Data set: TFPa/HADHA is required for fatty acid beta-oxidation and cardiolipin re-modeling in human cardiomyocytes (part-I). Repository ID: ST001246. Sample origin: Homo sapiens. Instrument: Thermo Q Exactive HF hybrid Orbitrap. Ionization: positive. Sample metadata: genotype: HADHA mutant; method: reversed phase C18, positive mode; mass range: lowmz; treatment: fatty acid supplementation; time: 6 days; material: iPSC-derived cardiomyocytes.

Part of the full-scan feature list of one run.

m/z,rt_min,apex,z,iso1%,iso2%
265.1435,4.57,2.0e5,-,-,-
797.5298,4.58,2.3e6,1,48,16
718.5380,4.58,1.0e6,1,52,-
819.5123,4.58,6.9e5,1,56,-
300.1444,4.58,6.2e5,-,-,-
820.6051,4.58,4.2e5,-,-,-
130.1613,4.58,3.3e5,-,-,-
628.5372,4.58,2.7e5,-,-,-
195.6387,4.58,2.2e5,-,-,-
810.5283,4.58,2.0e5,-,-,-
575.5510,4.58,1.8e5,-,-,-
740.5606,4.58,3.9e5,-,-,-
464.4097,4.58,2.8e5,-,-,-
611.5401,4.58,1.7e5,-,-,-
214.1017,4.59,8.1e5,-,-,-
752.5206,4.59,7.6e5,-,-,-
871.5700,4.59,2.2e5,-,-,-
793.5437,4.59,2.1e5,-,-,-
142.0039,4.59,1.9e5,-,-,-
217.9683,4.59,1.8e5,-,-,-
788.6266,4.60,2.5e5,1,51,-
738.5082,4.61,8.3e5,1,75,-
1078.3432,4.61,4.3e5,-,-,-
176.3965,4.61,4.0e5,-,-,-
189.3859,4.61,3.2e5,-,-,-
182.8825,4.61,1.6e5,-,-,-
124.9998,4.62,7.2e5,-,-,-
1066.3470,4.62,5.0e5,2,68,-
736.5828,4.62,4.4e5,-,-,-
182.6312,4.62,4.2e5,-,-,-
343.2858,4.62,3.2e5,2,57,-
722.5479,4.63,3.9e5,2,95,-
753.5235,4.63,3.6e5,-,-,-
176.1460,4.63,1.7e6,-,-,-
1076.8407,4.63,1.0e6,2,158,-
189.1348,4.63,6.1e5,-,-,-
176.3918,4.63,6.1e5,-,-,-
726.9268,4.63,5.7e5,-,-,-
727.9825,4.63,3.1e5,-,-,-
279.1500,4.63,2.4e5,-,-,-
189.1401,4.64,4.0e5,-,-,-
1065.8491,4.64,1.9e5,-,-,-
198.1767,4.65,2.9e5,-,-,-
834.5892,4.65,2.8e5,-,-,-
601.5184,4.66,1.9e6,1,44,-
878.5761,4.66,1.5e6,1,49,-
726.0600,4.66,1.2e6,-,-,-
861.5501,4.66,6.2e5,1,44,-
721.5867,4.66,5.1e5,-,-,-
195.1573,4.66,3.3e5,-,-,-
862.6238,4.66,2.7e5,-,-,-
883.5295,4.66,3.0e5,-,-,-
551.5030,4.68,4.5e5,1,48,-
414.2693,4.68,1.7e5,-,-,-
265.1434,4.68,1.6e5,-,-,-
282.2791,4.69,2.5e5,-,-,-
727.0373,4.69,1.7e5,-,-,-
196.1591,4.69,1.7e5,-,-,-
828.5525,4.69,1.5e6,1,52,-
804.5513,4.69,1.2e6,1,60,-
492.4042,4.69,4.0e5,-,-,-
796.5075,4.69,2.4e5,-,-,-
928.5901,4.69,1.6e5,-,-,-
214.1015,4.70,8.8e5,-,-,-
214.1054,4.70,3.7e5,-,-,-
166.0975,4.70,3.4e5,-,-,-
744.4937,4.70,2.8e5,-,-,-
142.0039,4.70,2.0e5,-,-,-
718.0299,4.71,3.8e5,-,-,-
139.1229,4.71,3.3e5,-,-,-
125.1073,4.71,3.1e5,-,-,-
338.2328,4.71,2.6e5,-,-,-
366.3083,4.71,2.2e5,-,-,-
352.2481,4.72,5.0e5,-,-,-
729.0205,4.72,2.9e5,-,-,-
259.1472,4.72,2.0e5,-,-,-
176.6361,4.72,2.1e6,-,-,-
751.5720,4.72,1.6e6,1,40,-
176.8818,4.72,1.4e6,-,-,-
380.2792,4.72,1.2e6,-,-,-
478.3888,4.72,1.2e6,1,33,-
930.6059,4.72,9.9e5,1,45,-
653.5498,4.72,9.2e5,1,45,-
176.8868,4.72,8.7e5,-,-,-
718.5371,4.72,6.8e5,1,46,-
191.0702,4.72,6.8e5,-,-,-
819.5936,4.72,4.8e5,-,-,-
730.0542,4.72,3.9e5,-,-,-
762.6011,4.72,3.2e5,-,-,-
842.5904,4.72,2.9e5,-,-,-
177.1329,4.72,2.3e5,-,-,-
701.4011,4.72,2.2e5,-,-,-
258.0973,4.72,2.2e5,-,-,-
156.1130,4.73,1.3e6,1,9,-
182.3942,4.73,6.8e5,-,-,-
437.3453,4.73,4.7e5,-,-,-
413.2658,4.73,4.7e5,-,-,-
182.3993,4.73,4.3e5,-,-,-
152.0472,4.73,3.8e5,-,-,-
742.5330,4.73,2.1e5,-,-,-
